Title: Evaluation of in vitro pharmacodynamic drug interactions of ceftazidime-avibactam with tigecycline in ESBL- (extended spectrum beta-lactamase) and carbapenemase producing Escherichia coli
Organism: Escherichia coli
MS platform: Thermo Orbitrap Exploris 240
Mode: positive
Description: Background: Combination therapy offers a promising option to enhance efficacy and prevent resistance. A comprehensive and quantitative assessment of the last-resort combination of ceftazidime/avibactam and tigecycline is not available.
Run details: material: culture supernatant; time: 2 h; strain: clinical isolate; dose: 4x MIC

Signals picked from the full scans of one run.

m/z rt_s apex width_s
372.1875 628 1.2e6 8
258.1559 628 9.7e5 7
231.0974 628 9.5e5 7
173.0919 628 5.9e5 14
168.0766 629 4.8e6 8
384.1875 629 3.3e6 23
460.2331 629 7.8e5 10
506.2242 629 6.2e5 8
430.1929 629 5.9e5 10
227.1025 630 3.3e6 15
229.1294 630 2.1e6 7
485.2350 630 7.5e5 12
150.0582 631 3.9e6 4
467.2608 631 1.6e6 8
230.1497 631 9.2e5 9
244.1654 631 6.2e5 9
72.0806 632 3.5e6 6
311.1235 632 2.7e6 7
293.1129 632 1.9e6 6
74.0599 632 1.7e6 5
520.2762 632 1.1e6 18
192.0865 632 9.6e5 15
275.1348 633 1.0e6 5
346.1606 633 8.3e5 6
221.1130 634 7.0e6 9
203.1025 634 1.3e6 9
230.1134 634 1.0e6 7
556.2719 634 8.3e5 14
147.0763 635 3.8e6 14
581.8136 635 1.1e6 13
458.2970 635 8.0e5 8
562.2709 636 1.0e6 7
414.1981 636 1.0e6 10
359.2650 636 8.6e5 13
511.3233 636 8.5e5 9
186.6249 636 6.5e5 5
90.0548 639 4.4e6 13
150.0581 639 3.9e6 10
72.0806 639 3.7e6 4
120.0654 640 4.3e6 5
345.2241 640 1.6e6 11
495.2668 640 6.6e5 7
70.0638 641 1.5e6 14
310.1845 641 8.3e5 12
288.2194 641 7.1e5 8
612.2980 641 7.0e5 23
176.1028 642 3.8e6 4
288.1378 642 6.1e5 4
150.0584 643 3.9e6 6
288.2133 643 2.1e6 22
288.2109 643 2.1e6 17
575.3980 643 8.2e5 10
323.1841 644 1.7e6 9
362.1555 644 9.1e5 7
322.1745 644 7.3e5 11
72.0512 644 6.2e5 23
289.2000 645 5.7e6 20
86.0963 645 5.1e6 8
120.0653 645 3.8e6 7
203.1501 645 2.4e6 11
189.0868 645 2.1e6 7
237.0902 645 2.0e6 20
272.1350 645 1.0e6 7
260.1604 645 5.9e5 7
176.1027 646 6.4e6 4
159.0762 646 4.6e6 7
72.0806 646 3.4e6 25
120.0807 646 1.4e6 86
376.1710 647 9.0e5 10
86.0963 648 5.2e6 5
603.3338 648 3.6e6 6
159.0763 648 2.8e6 4
311.1234 648 6.7e5 7
290.1233 649 8.0e5 13
467.2607 650 9.6e5 7
260.2042 650 8.9e5 8
274.1872 651 4.9e6 8
428.2612 651 1.7e6 8
389.1189 651 1.3e6 5
414.1981 651 1.1e6 10
372.2368 651 9.0e5 8
186.6222 651 8.1e5 8
175.1188 651 6.9e5 18
84.0442 652 6.3e6 3
90.0548 652 3.9e6 6
330.1769 652 1.9e6 6
192.0865 652 9.8e5 7
744.3513 652 6.9e5 7
562.2711 652 6.4e5 6
403.2296 652 1.4e6 6
359.2400 652 9.7e5 6
457.2402 653 4.9e6 6
346.1832 653 1.8e6 5
290.2097 653 1.3e6 8
267.1008 654 5.1e6 9
343.1722 654 2.2e6 6
290.1344 654 6.9e5 7
150.0645 655 4.0e6 8
153.0771 655 1.9e6 7
148.0352 655 1.4e6 11
